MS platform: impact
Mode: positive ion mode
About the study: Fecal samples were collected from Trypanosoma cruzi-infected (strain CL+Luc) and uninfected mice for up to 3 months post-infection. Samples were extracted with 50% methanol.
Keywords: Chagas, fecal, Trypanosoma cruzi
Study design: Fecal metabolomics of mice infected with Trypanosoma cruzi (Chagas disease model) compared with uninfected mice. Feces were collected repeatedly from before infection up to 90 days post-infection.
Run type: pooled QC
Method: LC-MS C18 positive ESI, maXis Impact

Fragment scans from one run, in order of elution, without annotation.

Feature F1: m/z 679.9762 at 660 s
	87.051|18
	108.092|13
	117.097|32
	175.138|14
	233.176|15
	389.252|12
	409.272|19
	409.775|14
	410.264|15
	438.291|21
	447.290|19
	467.312|21
	468.305|15
	489.329|14
	496.332|20
	505.339|13
	525.351|15
	525.856|13
	554.376|30
	554.870|19
	555.370|14
	576.384|12
	583.397|12
	584.388|12
	612.415|14
	613.410|15
	621.422|15
	676.961|57
	677.135|14
	677.213|83
	677.414|79
	677.465|100
	677.714|86
	677.960|35
	678.224|20
	678.415|34

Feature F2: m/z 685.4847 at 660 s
	81.039|29
	87.050|48
	99.087|27
	108.092|27
	117.097|79
	157.128|23
	175.138|50
	186.130|54
	226.956|35
	233.180|28
	313.197|27
	331.210|23
	438.290|30
	447.294|35
	467.320|38
	496.328|23
	519.340|23
	526.347|29
	540.371|25
	554.376|39
	555.374|22
	583.391|32
	593.388|24
	598.399|23
	612.413|23
	621.418|23
	670.458|54
	679.468|37
	681.461|40
	681.712|44
	681.960|100
	682.215|57
	682.466|52

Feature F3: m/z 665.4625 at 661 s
	87.052|59
	99.088|29
	117.098|52
	158.970|46
	175.141|39
	186.130|50
	226.956|100
	233.178|29
	380.249|29
	389.255|38
	409.266|53
	431.287|28
	438.287|48
	438.792|29
	447.300|55
	467.315|58
	475.310|29
	496.327|53
	525.351|60
	525.861|30
	554.377|76
	563.376|35
	583.405|29
	612.415|39
	621.423|35
	662.462|41

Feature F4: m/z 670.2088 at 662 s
	87.051|14
	117.095|8
	158.972|8
	215.152|5
	226.955|17
	380.249|7
	409.266|8
	431.274|7
	438.285|5
	447.293|6
	460.299|5
	467.313|7
	475.311|10
	489.315|5
	496.333|7
	504.327|6
	511.338|6
	525.349|6
	583.391|9
	591.385|5
	612.411|7
	612.929|7
	621.415|8
	655.945|7
	666.445|8
	666.705|59
	666.779|20
	666.956|39
	667.108|26
	667.201|28
	667.444|32
	667.709|13
	667.787|23
	668.120|18
	668.453|10
	670.207|100

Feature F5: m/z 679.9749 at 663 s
	87.051|22
	99.087|12
	115.082|12
	117.098|24
	157.106|11
	175.138|20
	389.254|17
	409.268|16
	438.289|24
	439.283|14
	447.294|19
	460.305|12
	467.309|17
	467.812|16
	496.331|19
	505.339|13
	525.354|19
	525.853|22
	526.342|14
	554.372|18
	554.870|15
	555.369|13
	584.398|12
	621.418|18
	642.425|14
	670.456|11
	676.785|11
	676.963|63
	677.214|82
	677.411|63
	677.462|100
	677.714|60
	677.962|25
	678.220|14
	678.416|22

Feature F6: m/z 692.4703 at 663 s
	99.086|7
	115.081|5
	117.099|11
	175.138|7
	226.957|6
	377.214|5
	380.250|8
	389.254|5
	402.259|6
	403.253|7
	409.268|11
	409.771|6
	431.279|7
	438.294|12
	447.293|8
	467.316|12
	489.323|7
	490.315|7
	496.330|10
	496.832|5
	505.338|5
	519.344|5
	519.841|6
	525.349|13
	554.374|7
	555.370|5
	577.379|7
	583.389|7
	606.394|5
	606.901|7
	621.418|5
	641.436|7
	679.461|6
	689.227|7
	689.453|7
	692.470|100

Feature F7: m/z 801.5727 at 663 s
	99.087|42
	115.082|34
	117.098|74
	157.127|46
	175.138|68
	186.129|65
	233.180|51
	313.202|37
	351.225|30
	380.252|49
	380.752|29
	389.254|49
	409.269|74
	438.293|100
	438.791|47
	447.295|63
	467.312|94
	467.813|43
	496.331|96
	496.835|36
	505.335|75
	525.350|72
	525.855|31
	554.370|87
	554.875|39
	563.376|56
	583.394|57
	583.902|30
	612.416|47
	612.915|31
	621.420|57
	641.442|30
	679.461|71
	737.500|66
	795.537|65
	796.554|46

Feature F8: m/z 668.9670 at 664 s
	90.985|7
	99.087|7
	117.095|10
	158.970|17
	175.137|13
	226.954|26
	380.753|8
	388.245|8
	409.771|10
	417.273|11
	438.292|13
	438.794|7
	447.295|9
	467.317|9
	467.819|9
	489.324|7
	496.337|9
	504.336|7
	525.349|14
	526.353|8
	583.396|7
	621.420|7
	665.958|61
	666.208|94
	666.387|7
	666.459|100
	666.708|73
	666.774|34
	666.952|63
	667.110|35
	667.203|29
	667.452|39

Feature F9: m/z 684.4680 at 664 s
	87.051|10
	117.097|11
	175.138|7
	670.463|4
	670.787|4
	679.457|4
	680.962|53
	681.213|92
	681.464|100
	681.712|51
	681.964|17
	682.217|6
	682.469|4

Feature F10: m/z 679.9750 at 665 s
	87.051|36
	99.088|13
	117.098|52
	175.138|24
	233.179|15
	380.254|13
	409.270|14
	409.771|13
	410.262|16
	438.790|13
	439.287|17
	447.293|17
	460.306|14
	467.313|17
	468.305|13
	496.329|25
	496.831|20
	525.350|16
	525.855|18
	526.344|17
	554.373|15
	555.367|16
	576.390|14
	583.393|13
	584.391|14
	612.425|13
	613.411|12
	621.413|16
	642.433|20
	676.965|69
	677.215|100
	677.412|61
	677.462|98
	677.716|52
	677.963|31
	678.411|30

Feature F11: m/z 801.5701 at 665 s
	117.098|87
	157.109|39
	157.128|34
	175.137|73
	186.130|48
	215.155|30
	226.955|27
	233.178|55
	313.202|33
	380.246|37
	380.749|29
	389.255|69
	409.268|77
	409.772|35
	438.289|91
	438.790|48
	447.294|76
	467.313|100
	467.814|46
	496.331|88
	496.831|30
	505.339|73
	525.354|94
	525.854|54
	554.374|63
	554.871|33
	563.379|55
	583.396|50
	583.899|46
	612.415|41
	612.916|32
	621.422|49
	679.461|84
	737.499|68
	795.541|77
	796.545|35

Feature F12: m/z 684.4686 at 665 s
	87.052|9
	117.097|8
	175.140|7
	203.134|4
	233.181|4
	438.296|5
	680.961|57
	681.214|94
	681.464|100
	681.716|51
	681.966|23
	682.219|10
	682.465|7

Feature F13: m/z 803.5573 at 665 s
	117.097|15
	157.109|5
	157.127|6
	175.139|8
	186.129|11
	233.179|6
	351.229|5
	371.245|6
	380.247|8
	389.252|7
	409.272|17
	429.281|5
	438.293|15
	438.788|12
	447.294|12
	467.313|18
	467.812|8
	496.333|16
	496.836|9
	505.334|8
	525.351|17
	525.855|10
	554.373|11
	554.877|7
	563.373|6
	583.394|11
	583.896|6
	612.419|7
	621.418|8
	641.429|6
	679.463|9
	680.468|5
	737.501|9
	795.545|10
	796.551|6
	803.557|100

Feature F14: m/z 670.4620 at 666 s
	87.050|8
	99.087|8
	117.098|13
	175.137|7
	226.956|8
	233.178|7
	273.193|9
	313.200|6
	380.245|8
	402.264|8
	409.271|11
	431.283|8
	438.295|11
	446.294|11
	446.790|7
	447.296|8
	453.297|10
	460.304|11
	467.314|11
	496.331|8
	525.852|12
	554.370|12
	562.369|8
	563.379|7
	583.395|8
	612.415|8
	621.418|7
	641.427|7
	666.709|7
	666.957|26
	667.108|13
	667.213|13
	667.454|30
	667.789|15
	668.456|8
	670.458|100

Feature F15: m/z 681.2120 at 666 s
	87.051|9
	99.089|5
	117.097|9
	157.125|4
	175.137|10
	381.241|4
	389.252|5
	409.268|7
	410.261|4
	429.282|4
	438.294|7
	439.277|4
	447.294|7
	467.312|8
	468.304|4
	475.310|5
	489.328|5
	496.333|6
	497.322|4
	507.315|4
	525.353|8
	526.345|6
	554.875|5
	555.367|5
	563.371|5
	583.395|6
	584.388|5
	613.401|6
	621.417|5
	677.461|5
	677.717|12
	677.969|7
	678.220|5
	678.414|6
	679.462|9
	681.214|100

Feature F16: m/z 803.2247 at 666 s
	99.088|4
	117.097|10
	157.109|4
	157.128|4
	175.138|6
	186.128|5
	233.177|5
	313.201|4
	380.250|7
	389.258|9
	409.271|11
	409.775|8
	438.290|13
	438.792|6
	447.295|9
	467.313|11
	467.815|8
	496.331|14
	496.833|5
	505.337|7
	525.355|12
	525.854|7
	554.376|12
	554.875|7
	563.378|6
	583.395|10
	583.896|6
	612.413|5
	612.916|4
	621.418|6
	641.437|4
	679.459|8
	737.504|7
	795.541|8
	796.550|4
	803.224|100

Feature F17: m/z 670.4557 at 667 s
	117.099|8
	158.968|5
	226.956|7
	233.178|5
	388.247|6
	389.254|7
	409.269|7
	417.263|5
	431.281|5
	438.288|9
	460.313|5
	463.291|6
	467.307|9
	489.325|7
	496.330|10
	496.821|6
	504.328|8
	505.336|5
	518.342|6
	521.325|6
	525.352|6
	533.353|5
	554.377|7
	554.877|6
	562.376|9
	591.390|5
	621.410|5
	666.712|6
	666.957|14
	667.111|10
	667.211|5
	667.451|15
	667.712|5
	667.782|11
	668.115|8
	670.456|100

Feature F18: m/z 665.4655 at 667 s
	87.052|57
	117.098|33
	226.955|100
	233.178|33
	331.213|27
	380.253|32
	389.249|33
	409.267|44
	409.772|27
	417.272|39
	438.294|29
	438.791|45
	447.295|53
	467.312|35
	467.815|27
	496.328|67
	496.836|50
	504.329|27
	505.333|42
	525.351|50
	554.375|54
	562.365|30
	563.380|29
	583.394|61
	583.894|29
	612.418|51
	612.924|43
	621.415|26
	641.431|26

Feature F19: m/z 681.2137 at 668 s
	87.052|10
	115.084|6
	117.097|8
	175.139|10
	233.181|6
	371.243|5
	380.249|5
	389.253|6
	409.269|6
	410.260|5
	438.288|8
	438.793|6
	447.295|6
	467.309|9
	467.814|5
	496.333|6
	497.329|6
	505.339|9
	525.356|6
	525.854|4
	526.344|6
	554.378|5
	555.370|5
	583.394|5
	583.898|5
	584.389|8
	612.420|7
	612.917|5
	613.407|4
	621.423|6
	677.469|7
	677.721|8
	677.971|8
	678.412|9
	679.466|10
	681.214|100

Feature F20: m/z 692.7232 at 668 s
	115.082|10
	175.138|11
	186.131|8
	226.957|9
	233.181|11
	380.246|13
	409.269|14
	431.272|9
	438.293|12
	447.297|12
	461.298|11
	467.310|11
	467.805|11
	469.977|9
	496.328|14
	496.834|12
	519.340|13
	525.355|16
	525.854|9
	548.353|10
	554.379|11
	554.881|14
	577.875|8
	583.394|11
	583.899|10
	606.406|11
	612.417|15
	612.918|10
	613.412|8
	635.422|8
	635.921|9
	664.435|9
	667.430|9
	679.463|9
	689.444|9
	692.724|100

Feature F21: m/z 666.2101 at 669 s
	90.983|10
	115.081|14
	117.096|12
	157.133|12
	158.970|11
	175.140|16
	226.957|39
	371.244|10
	380.247|16
	389.256|12
	409.273|26
	409.770|14
	438.292|24
	447.295|11
	460.306|10
	463.289|10
	467.314|27
	475.304|14
	496.332|23
	504.335|11
	505.329|11
	525.352|26
	525.857|13
	533.347|11
	554.374|17
	554.880|14
	563.381|10
	583.394|16
	612.923|12
	620.412|12
	666.210|100

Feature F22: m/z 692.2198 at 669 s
	115.082|6
	117.097|9
	151.091|5
	175.139|7
	226.957|6
	313.209|6
	351.228|5
	380.250|5
	389.257|5
	409.268|10
	438.292|12
	447.299|6
	467.313|10
	489.325|5
	490.316|6
	496.332|9
	505.335|6
	519.334|7
	525.352|6
	525.859|7
	548.357|6
	554.376|8
	554.874|5
	577.382|5
	583.394|7
	612.417|5
	621.417|6
	635.425|5
	635.922|5
	641.438|5
	679.467|6
	688.471|7
	688.726|6
	689.445|8
	690.440|5
	692.219|100

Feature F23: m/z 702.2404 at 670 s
	87.050|32
	117.098|48
	157.128|23
	175.137|41
	226.956|86
	233.180|29
	351.227|23
	380.250|35
	409.268|50
	438.293|39
	460.304|23
	467.311|31
	482.318|33
	483.313|29
	489.320|22
	496.330|34
	505.336|24
	525.356|25
	554.374|37
	554.880|26
	583.401|32
	583.900|24
	598.398|26
	612.425|23
	653.401|25
	679.461|36
	681.727|35
	681.965|26
	698.455|32
	698.953|100
	699.224|33
	699.466|56
	699.972|45

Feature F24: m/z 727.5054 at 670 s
	87.052|15
	117.097|14
	157.129|9
	158.970|10
	175.140|18
	177.120|10
	216.924|9
	226.957|12
	233.179|13
	409.274|10
	438.284|11
	467.310|9
	497.330|10
	518.853|8
	525.845|9
	555.372|10
	583.394|9
	612.923|10
	679.458|9
	685.435|25
	691.976|9
	705.471|8
	705.804|8
	709.488|9
	709.746|11
	714.234|10
	724.246|17
	724.498|71
	724.750|95
	724.995|100
	725.160|20
	725.250|75
	725.496|41
	725.748|12
	725.832|11
	725.996|9

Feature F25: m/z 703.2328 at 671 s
	87.052|19
	115.082|10
	117.097|21
	157.129|9
	158.970|8
	175.139|11
	186.131|10
	226.955|23
	380.253|13
	389.251|7
	409.276|15
	438.291|16
	447.296|10
	454.284|10
	467.307|12
	467.812|10
	475.299|8
	487.331|7
	496.333|12
	505.338|15
	525.353|12
	525.852|11
	541.352|9
	554.376|8
	563.379|9
	583.394|13
	612.416|10
	612.910|8
	670.965|8
	679.463|8
	699.979|9
	703.225|100

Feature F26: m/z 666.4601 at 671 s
	87.051|15
	99.087|15
	117.099|19
	186.127|12
	226.956|37
	233.184|11
	331.213|14
	380.247|21
	389.253|14
	409.272|25
	409.773|13
	438.292|39
	446.290|12
	447.294|17
	467.311|25
	467.815|19
	496.338|35
	496.835|17
	504.324|14
	505.331|12
	525.351|17
	525.858|12
	554.372|24
	554.878|22
	563.373|17
	583.392|16
	583.898|18
	591.393|18
	612.416|14
	612.918|22
	621.426|20
	666.460|100

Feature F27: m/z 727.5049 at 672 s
	87.051|12
	99.089|17
	115.083|11
	117.097|23
	175.137|14
	186.130|10
	216.927|12
	226.956|13
	371.247|11
	441.280|10
	467.313|11
	475.303|10
	496.328|12
	504.333|9
	526.361|10
	548.354|10
	554.372|16
	621.412|11
	641.942|10
	679.458|10
	685.444|30
	686.446|13
	706.141|14
	709.478|10
	713.495|12
	713.752|14
	714.237|12
	723.995|11
	724.257|12
	724.498|98
	724.747|100
	725.001|92
	725.153|13
	725.245|75
	725.497|47
	725.753|27

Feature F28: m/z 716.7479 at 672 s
	115.082|11
	117.098|15
	175.137|16
	216.926|8
	226.955|12
	233.180|16
	431.287|8
	438.288|10
	446.289|7
	460.303|8
	467.314|14
	496.337|10
	525.353|11
	533.347|7
	547.384|7
	554.370|8
	584.387|10
	606.411|8
	613.422|7
	627.415|8
	642.431|8
	651.425|8
	657.440|10
	681.216|10
	702.982|9
	703.224|9
	703.470|10
	713.488|66
	713.738|99
	713.986|89
	714.237|100
	714.490|76
	714.738|42
	714.809|7
	714.992|20
	715.166|8

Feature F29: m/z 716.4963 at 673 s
	99.087|13
	108.093|8
	117.098|17
	157.129|15
	175.138|11
	177.118|7
	216.928|9
	226.955|12
	233.180|13
	374.229|7
	380.251|8
	389.251|11
	409.257|9
	417.266|7
	447.294|12
	460.304|13
	496.336|12
	505.328|7
	525.351|11
	540.375|9
	554.373|9
	555.366|8
	563.378|8
	584.383|7
	613.404|8
	679.455|8
	681.471|8
	702.989|9
	703.473|8
	713.484|61
	713.739|100
	713.987|81
	714.237|81
	714.489|51
	714.742|38
	714.991|8

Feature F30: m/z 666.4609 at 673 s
	87.052|15
	157.113|14
	158.968|20
	175.136|15
	226.955|35
	380.248|22
	389.256|18
	409.271|24
	409.773|16
	438.291|36
	438.791|15
	446.289|15
	447.298|17
	467.313|38
	467.813|29
	496.334|28
	496.835|15
	504.329|17
	505.340|16
	525.359|23
	525.857|26
	554.372|22
	554.871|23
	563.379|27
	583.398|23
	583.897|20
	612.418|17
	621.427|18
	641.447|16
	663.448|14
	666.458|100
